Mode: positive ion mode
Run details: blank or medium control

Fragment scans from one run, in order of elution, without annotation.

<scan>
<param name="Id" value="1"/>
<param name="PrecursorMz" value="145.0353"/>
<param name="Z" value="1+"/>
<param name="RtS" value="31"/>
<masses>71.0494 84.9598 99.0441 102.9703 120.9809 121.9662 122.0193</masses>
<heights>4 100 20 26 16 9 52</heights>
</scan>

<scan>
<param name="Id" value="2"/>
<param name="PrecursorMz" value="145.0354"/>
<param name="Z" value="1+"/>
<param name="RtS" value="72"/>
<masses>56.9653 71.0495 84.9599 99.0441 102.9703 120.9809 121.9663 122.0193</masses>
<heights>4 5 100 18 26 15 7 50</heights>
</scan>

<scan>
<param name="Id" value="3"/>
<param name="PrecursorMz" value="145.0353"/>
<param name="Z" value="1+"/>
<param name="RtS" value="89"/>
<masses>71.0495 84.9598 99.0441 102.9703 120.9809 121.9663 122.0193</masses>
<heights>4 100 19 28 17 5 51</heights>
</scan>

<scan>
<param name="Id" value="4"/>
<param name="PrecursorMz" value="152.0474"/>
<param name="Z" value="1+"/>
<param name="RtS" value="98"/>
<masses>58.0657 59.0734 84.9598 86.9926 89.0598 100.0244 101.0251 105.0034 111.9684 128.0193 129.0204 129.9788 146.0302 152.0474</masses>
<heights>17 29 3 1 1 6 1 2 4 10 4 3 2 100</heights>
</scan>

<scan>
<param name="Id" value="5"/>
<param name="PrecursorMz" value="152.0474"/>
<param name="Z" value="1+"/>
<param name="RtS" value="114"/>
<masses>58.0656 59.0734 70.9422 84.9601 86.9929 87.0044 88.0043 88.0231 88.9526 89.0597 97.0098 100.0244 101.0252 105.0034 110.0088 111.9682 118.0349 128.0193 129.0205 129.9789 146.0298 152.0474</masses>
<heights>19 29 5 2 2 1 4 2 1 1 3 8 1 7 1 4 3 16 6 4 2 100</heights>
</scan>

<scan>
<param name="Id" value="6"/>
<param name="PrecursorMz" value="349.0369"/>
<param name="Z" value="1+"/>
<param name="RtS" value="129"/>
<masses>157.0869 349.0369</masses>
<heights>13 100</heights>
</scan>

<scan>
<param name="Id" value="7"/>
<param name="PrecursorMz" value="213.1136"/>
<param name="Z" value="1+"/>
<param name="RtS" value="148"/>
<masses>88.0758 131.9300 149.9412 186.1029 213.1139</masses>
<heights>13 3 19 3 100</heights>
</scan>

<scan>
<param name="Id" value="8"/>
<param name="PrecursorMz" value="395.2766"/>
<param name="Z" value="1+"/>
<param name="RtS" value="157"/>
<masses>90.9769 113.0972 149.0230 227.2007 369.7557 395.2773</masses>
<heights>33 8 8 30 8 100</heights>
</scan>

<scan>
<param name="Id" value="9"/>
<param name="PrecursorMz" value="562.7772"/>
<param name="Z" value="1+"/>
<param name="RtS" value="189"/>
<masses>60.0822 90.9767 158.9641 226.9519</masses>
<heights>6 100 48 10</heights>
</scan>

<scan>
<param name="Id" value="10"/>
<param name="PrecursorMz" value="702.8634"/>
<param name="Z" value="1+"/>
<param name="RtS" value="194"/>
<masses>55.9623 90.9767 149.0481 158.9643 217.8494 226.9516 370.9116 650.1503</masses>
<heights>6 41 7 43 7 100 8 9</heights>
</scan>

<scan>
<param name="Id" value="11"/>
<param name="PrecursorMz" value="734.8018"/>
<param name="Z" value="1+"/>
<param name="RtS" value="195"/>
<masses>62.9813 64.9671 90.9768 99.0334 158.9641 184.0748 226.9516 263.7890 362.9238 573.5300 607.9417 621.8065 663.0943</masses>
<heights>5 6 46 7 58 9 100 8 8 7 7 7 8</heights>
</scan>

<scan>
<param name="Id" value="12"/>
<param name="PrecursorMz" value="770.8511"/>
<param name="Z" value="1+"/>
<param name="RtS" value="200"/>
<masses>60.0809 90.9767 158.9641 214.9439 226.9519 288.1010 320.8684 362.9273</masses>
<heights>5 37 50 5 100 6 8 7</heights>
</scan>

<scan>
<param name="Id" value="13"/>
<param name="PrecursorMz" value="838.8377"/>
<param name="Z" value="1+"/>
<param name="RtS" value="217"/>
<masses>90.9768 158.9643 172.8585 226.9520 362.9277 367.7813 430.9171</masses>
<heights>30 49 7 100 14 8 12</heights>
</scan>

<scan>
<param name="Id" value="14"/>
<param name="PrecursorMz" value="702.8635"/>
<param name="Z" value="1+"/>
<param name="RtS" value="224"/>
<masses>90.9768 158.9643 226.9518 226.9725 362.9273</masses>
<heights>49 59 100 5 14</heights>
</scan>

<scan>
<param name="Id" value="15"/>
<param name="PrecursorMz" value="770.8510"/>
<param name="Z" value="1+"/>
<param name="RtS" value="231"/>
<masses>80.9789 90.9766 104.8949 145.8611 158.9643 194.1367 226.9515 362.9251 430.9133 444.8442 451.1057 637.4706 688.5746</masses>
<heights>6 52 5 6 55 5 100 11 6 6 6 6 6</heights>
</scan>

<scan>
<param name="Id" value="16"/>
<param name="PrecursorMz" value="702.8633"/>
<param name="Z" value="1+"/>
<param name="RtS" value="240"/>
<masses>90.9767 107.9992 158.9643 226.9521 362.9258 519.2018</masses>
<heights>45 4 49 100 21 5</heights>
</scan>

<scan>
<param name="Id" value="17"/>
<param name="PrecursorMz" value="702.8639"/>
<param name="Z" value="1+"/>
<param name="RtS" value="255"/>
<masses>90.9767 137.8625 158.9641 226.9516 362.9258 481.3262 629.4064</masses>
<heights>39 4 54 100 16 4 4</heights>
</scan>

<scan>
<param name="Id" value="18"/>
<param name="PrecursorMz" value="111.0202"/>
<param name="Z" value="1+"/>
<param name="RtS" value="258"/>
<masses>69.0451 70.0655 88.0043 97.0096</masses>
<heights>23 48 100 70</heights>
</scan>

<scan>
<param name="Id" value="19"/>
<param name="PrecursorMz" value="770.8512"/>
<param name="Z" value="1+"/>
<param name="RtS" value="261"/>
<masses>58.0898 64.0210 90.9767 158.8707 158.9645 226.9520 362.9276 653.0944 723.7204</masses>
<heights>5 4 43 5 42 100 20 6 6</heights>
</scan>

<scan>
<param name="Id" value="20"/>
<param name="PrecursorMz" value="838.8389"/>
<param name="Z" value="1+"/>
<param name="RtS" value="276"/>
<masses>54.9088 63.9366 90.9768 149.8446 158.9645 226.9516 294.9401 362.9253 430.9160 495.2493</masses>
<heights>5 6 34 6 40 100 8 11 8 7</heights>
</scan>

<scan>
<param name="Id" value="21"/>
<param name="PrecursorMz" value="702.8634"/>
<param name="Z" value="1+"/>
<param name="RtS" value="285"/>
<masses>90.9766 158.9643 226.9520 362.9259</masses>
<heights>42 50 100 6</heights>
</scan>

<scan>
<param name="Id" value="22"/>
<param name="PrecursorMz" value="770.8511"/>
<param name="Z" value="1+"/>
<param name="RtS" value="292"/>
<masses>90.9766 158.9645 226.9520 362.9256 501.2933</masses>
<heights>43 61 100 7 4</heights>
</scan>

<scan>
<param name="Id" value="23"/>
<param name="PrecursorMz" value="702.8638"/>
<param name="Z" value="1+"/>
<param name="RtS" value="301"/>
<masses>90.9767 158.9643 226.9516 362.9298</masses>
<heights>50 57 100 16</heights>
</scan>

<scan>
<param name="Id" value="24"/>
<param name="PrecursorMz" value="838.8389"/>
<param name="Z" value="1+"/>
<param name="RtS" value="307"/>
<masses>87.0654 90.9768 158.9646 226.9519 312.8721 362.9262 484.4326 726.6389</masses>
<heights>4 38 57 100 4 18 5 6</heights>
</scan>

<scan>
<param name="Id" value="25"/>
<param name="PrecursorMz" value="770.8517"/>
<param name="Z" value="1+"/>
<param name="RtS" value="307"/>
<masses>90.9768 158.9644 226.9520 362.9273</masses>
<heights>34 48 100 16</heights>
</scan>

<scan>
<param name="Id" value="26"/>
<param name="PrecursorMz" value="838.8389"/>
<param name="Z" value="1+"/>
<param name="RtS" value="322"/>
<masses>60.0153 62.9496 90.9769 112.8897 158.9646 196.7799 226.9516 248.2597 273.1357 317.9366 358.2050 362.9275 543.8661</masses>
<heights>4 5 44 5 50 5 100 5 5 5 5 30 6</heights>
</scan>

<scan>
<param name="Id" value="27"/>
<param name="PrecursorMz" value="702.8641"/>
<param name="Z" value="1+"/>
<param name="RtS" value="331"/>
<masses>90.9768 158.9643 226.9518 294.9382 362.9276</masses>
<heights>51 71 100 8 14</heights>
</scan>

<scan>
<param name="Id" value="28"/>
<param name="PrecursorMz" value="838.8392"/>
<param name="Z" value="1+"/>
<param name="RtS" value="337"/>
<masses>90.9768 158.9644 226.9520 362.9279 430.9094 579.9299</masses>
<heights>51 44 100 13 14 4</heights>
</scan>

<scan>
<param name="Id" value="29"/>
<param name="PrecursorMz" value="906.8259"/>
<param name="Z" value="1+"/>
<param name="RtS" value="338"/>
<masses>80.8837 90.9767 158.9645 226.2004 226.9519 362.9261 430.9157 494.1826 512.0923 796.7356</masses>
<heights>7 35 55 6 100 14 12 7 6 7</heights>
</scan>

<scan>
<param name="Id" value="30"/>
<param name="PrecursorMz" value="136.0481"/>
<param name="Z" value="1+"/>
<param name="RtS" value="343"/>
<masses>101.9632</masses>
<heights>100</heights>
</scan>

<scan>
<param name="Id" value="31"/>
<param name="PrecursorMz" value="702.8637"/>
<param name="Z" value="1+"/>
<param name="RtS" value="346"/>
<masses>90.9767 158.9643 226.9519 294.9384 362.9265</masses>
<heights>56 63 100 5 14</heights>
</scan>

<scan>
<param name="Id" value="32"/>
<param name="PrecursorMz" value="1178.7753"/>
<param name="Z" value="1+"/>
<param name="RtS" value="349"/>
<masses>90.9767 158.9644 226.9519 362.9276 430.9139</masses>
<heights>31 47 100 14 9</heights>
</scan>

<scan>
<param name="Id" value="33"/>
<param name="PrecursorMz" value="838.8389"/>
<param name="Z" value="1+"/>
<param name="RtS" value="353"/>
<masses>90.9767 158.9643 184.0736 226.9518 362.9267 430.9156</masses>
<heights>39 41 9 100 20 9</heights>
</scan>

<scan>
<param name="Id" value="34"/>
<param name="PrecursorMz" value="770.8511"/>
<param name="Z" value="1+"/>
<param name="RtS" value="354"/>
<masses>90.9766 158.9643 226.9518 362.9273 430.9135</masses>
<heights>57 71 100 20 6</heights>
</scan>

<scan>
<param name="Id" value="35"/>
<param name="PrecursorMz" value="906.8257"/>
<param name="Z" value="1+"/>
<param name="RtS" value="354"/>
<masses>90.9766 158.9645 226.9515 294.9390 362.9277 430.9140</masses>
<heights>34 39 100 4 16 15</heights>
</scan>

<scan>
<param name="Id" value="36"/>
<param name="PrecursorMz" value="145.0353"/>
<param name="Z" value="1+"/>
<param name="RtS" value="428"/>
<masses>71.0495 84.9598 99.0441 102.9703 120.9809 121.9662 122.0193 127.0391</masses>
<heights>4 100 17 27 15 17 46 4</heights>
</scan>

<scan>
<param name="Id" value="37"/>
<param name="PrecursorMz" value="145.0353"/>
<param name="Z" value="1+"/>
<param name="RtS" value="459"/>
<masses>71.0495 84.9599 99.0441 102.9703 120.9809 121.9662 122.0193</masses>
<heights>4 100 16 25 15 9 46</heights>
</scan>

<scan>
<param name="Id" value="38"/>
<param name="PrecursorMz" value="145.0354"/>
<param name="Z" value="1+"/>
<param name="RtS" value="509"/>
<masses>71.0495 84.9599 97.0077 99.0441 102.9704 120.9809 121.9663 122.0193 127.0390</masses>
<heights>5 100 5 18 28 16 7 53 4</heights>
</scan>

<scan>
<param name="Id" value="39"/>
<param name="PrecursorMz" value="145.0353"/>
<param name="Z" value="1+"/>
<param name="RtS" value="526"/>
<masses>71.0494 84.9599 97.0077 99.0441 102.9704 120.9809 121.9663 122.0194 127.0390</masses>
<heights>5 100 4 19 27 15 6 58 4</heights>
</scan>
